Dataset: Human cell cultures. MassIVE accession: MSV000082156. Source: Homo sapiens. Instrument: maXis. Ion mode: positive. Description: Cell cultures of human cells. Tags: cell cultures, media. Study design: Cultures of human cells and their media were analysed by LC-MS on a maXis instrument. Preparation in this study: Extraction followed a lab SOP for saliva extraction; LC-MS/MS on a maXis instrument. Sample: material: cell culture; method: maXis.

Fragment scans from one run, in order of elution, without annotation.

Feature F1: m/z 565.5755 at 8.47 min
217.9278 30; 281.2915 21; 282.2837 74; 299.2877 27; 310.3085 36; 311.3101 25; 312.3085 21; 321.1709 20; 327.3343 40; 430.7390 20; 436.9177 23; 449.3184 14; 519.1547 17; 565.5778 100

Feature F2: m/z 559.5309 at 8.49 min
154.0197 57; 168.0318 73; 221.1219 99; 285.8195 61; 367.3000 71; 394.9662 60; 395.8561 41; 413.2421 90; 414.8771 22; 417.2986 54; 427.3068 100; 460.4644 67; 512.4391 91; 556.4059 77

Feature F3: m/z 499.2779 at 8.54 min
84.0831 51; 101.0751 26; 125.0888 33; 161.1075 26; 203.0645 27; 207.2100 20; 223.0623 27; 261.1275 27; 264.1552 22; 267.1227 26; 415.3905 25; 428.4880 25; 479.4481 26; 499.2755 100

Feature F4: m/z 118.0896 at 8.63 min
91.6103 4; 97.4666 22; 118.0884 100

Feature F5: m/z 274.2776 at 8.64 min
137.1247 12; 139.0751 68; 171.1018 81; 231.1076 67; 257.1403 100

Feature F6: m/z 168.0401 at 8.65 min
151.0133 100; 166.1045 24; 168.0387 18

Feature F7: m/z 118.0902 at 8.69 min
117.1076 24; 118.0878 100

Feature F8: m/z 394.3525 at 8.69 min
109.1042 49; 191.0398 41; 223.0909 58; 239.0827 66; 246.1161 25; 249.1116 56; 250.1688 49; 323.2614 81; 360.1337 100; 392.2529 69

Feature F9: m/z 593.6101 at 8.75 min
158.0165 10; 278.2147 7; 284.8191 7; 309.3258 29; 310.3123 100; 311.3195 41; 312.3156 8; 327.3339 27; 328.3328 7; 395.8741 8; 424.0652 10; 447.2880 8; 577.1177 8; 590.3748 13

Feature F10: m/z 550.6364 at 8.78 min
153.0915 83; 193.1076 61; 252.9810 70; 285.9649 51; 294.2785 52; 311.3037 57; 321.1293 100; 325.1900 60; 331.1865 72; 345.1689 62; 384.2179 56; 384.7496 53; 406.3239 71; 548.3874 69

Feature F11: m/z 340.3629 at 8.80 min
111.1227 9; 181.1893 13; 193.1274 9; 217.1605 11; 249.2531 8; 255.1487 8; 305.1205 11; 323.1414 9; 338.3330 13; 340.3619 100

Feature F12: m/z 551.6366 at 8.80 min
183.1052 42; 193.1232 37; 223.1145 35; 229.1220 37; 267.1170 60; 280.2637 41; 298.3548 40; 351.1507 45; 355.0765 38; 375.1844 42; 533.4041 85; 549.1846 40; 549.4754 34; 551.6373 100

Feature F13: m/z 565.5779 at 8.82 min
80.9463 20; 107.9649 18; 111.1194 27; 177.0880 22; 191.1003 29; 281.3007 19; 282.2820 35; 309.1247 19; 309.3450 29; 310.3100 100; 311.3130 33; 490.2162 20; 505.2806 33; 511.3149 24

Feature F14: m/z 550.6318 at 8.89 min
206.8988 89; 216.0839 68; 259.0900 80; 279.0763 76; 309.1377 39; 337.9211 100; 355.0724 71; 365.2304 72; 377.3035 35; 377.9031 61; 417.3708 53; 515.7586 47; 535.4879 96; 548.6049 51

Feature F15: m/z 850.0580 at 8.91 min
175.1271 35; 236.9598 34; 271.1172 28; 276.9619 34; 285.0262 23; 299.9487 35; 319.9266 31; 451.9401 27; 519.1443 24; 563.9589 40; 571.3507 33; 603.6709 30; 807.9846 100; 808.9904 32

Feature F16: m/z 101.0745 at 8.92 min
84.0462 11; 92.1048 15; 101.0743 100

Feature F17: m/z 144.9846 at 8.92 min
86.0622 33; 103.9620 34; 104.0476 36; 121.9710 100; 122.1496 8; 123.9611 20; 130.0547 13; 131.9685 16

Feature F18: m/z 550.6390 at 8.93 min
216.0028 9; 238.0717 9; 293.2672 10; 297.2900 16; 298.3618 10; 328.1415 9; 338.1198 8; 339.1077 14; 383.9018 9; 384.2197 10; 421.0015 9; 431.2934 8; 476.3181 11; 550.6326 100

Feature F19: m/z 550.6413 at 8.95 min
96.0885 91; 241.0707 43; 282.2812 26; 289.1472 55; 293.1715 46; 298.3332 100; 305.0993 43; 337.9112 52; 339.2414 62; 378.9897 46; 447.2431 50; 492.5184 17; 492.9242 45; 548.4891 89

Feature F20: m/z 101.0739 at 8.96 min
100.0769 29; 101.0731 100

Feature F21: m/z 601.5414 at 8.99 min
133.0857 39; 185.1218 60; 199.0381 45; 253.1431 100; 255.1247 48; 261.8300 56; 267.1250 43; 311.2010 46; 314.8614 31; 321.2384 46; 396.3133 52; 397.8584 41; 485.3552 31; 599.5721 39

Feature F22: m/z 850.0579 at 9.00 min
266.9995 77; 297.0808 43; 339.0346 39; 349.9462 36; 355.0812 100; 356.0685 54; 359.0255 78; 371.0992 68; 372.1046 36; 446.1277 37; 447.1130 49; 579.1082 42; 808.0030 83; 850.0578 71

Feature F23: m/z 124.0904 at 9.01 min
123.0580 3; 123.0925 13; 124.0240 2; 124.0461 4; 124.0882 100

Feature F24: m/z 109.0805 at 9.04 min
108.0623 29; 109.0787 100

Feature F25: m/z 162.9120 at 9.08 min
162.0444 18; 162.1020 100; 162.9065 28; 163.0990 21

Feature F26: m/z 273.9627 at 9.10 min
170.0255 36; 179.1100 100; 191.0875 61; 213.1093 65; 217.1192 88; 232.0903 73; 254.2466 79

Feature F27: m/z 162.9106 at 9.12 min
162.1049 39; 162.9148 52; 163.0898 100; 163.1146 47

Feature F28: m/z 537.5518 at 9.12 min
195.0936 16; 206.8891 39; 229.0027 24; 254.2481 32; 261.1190 18; 281.2632 25; 281.3015 32; 282.2783 100; 293.2080 16; 299.3085 34; 367.1340 18; 371.1927 24; 491.3933 16; 503.1084 16

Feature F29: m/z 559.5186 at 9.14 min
80.9524 18; 137.0558 12; 146.9443 19; 168.0388 23; 275.1196 13; 277.1381 12; 284.8141 26; 323.1761 14; 335.1604 10; 444.3095 16; 476.3833 13; 524.4225 11; 557.3762 12; 559.5110 100

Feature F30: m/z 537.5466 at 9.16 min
277.1397 25; 281.2970 51; 282.2836 100; 282.9978 20; 283.2778 54; 299.2971 22; 300.3185 25; 324.1489 35; 373.1239 25; 375.2134 25; 394.1407 32; 397.1599 27; 453.7855 23; 497.2689 29
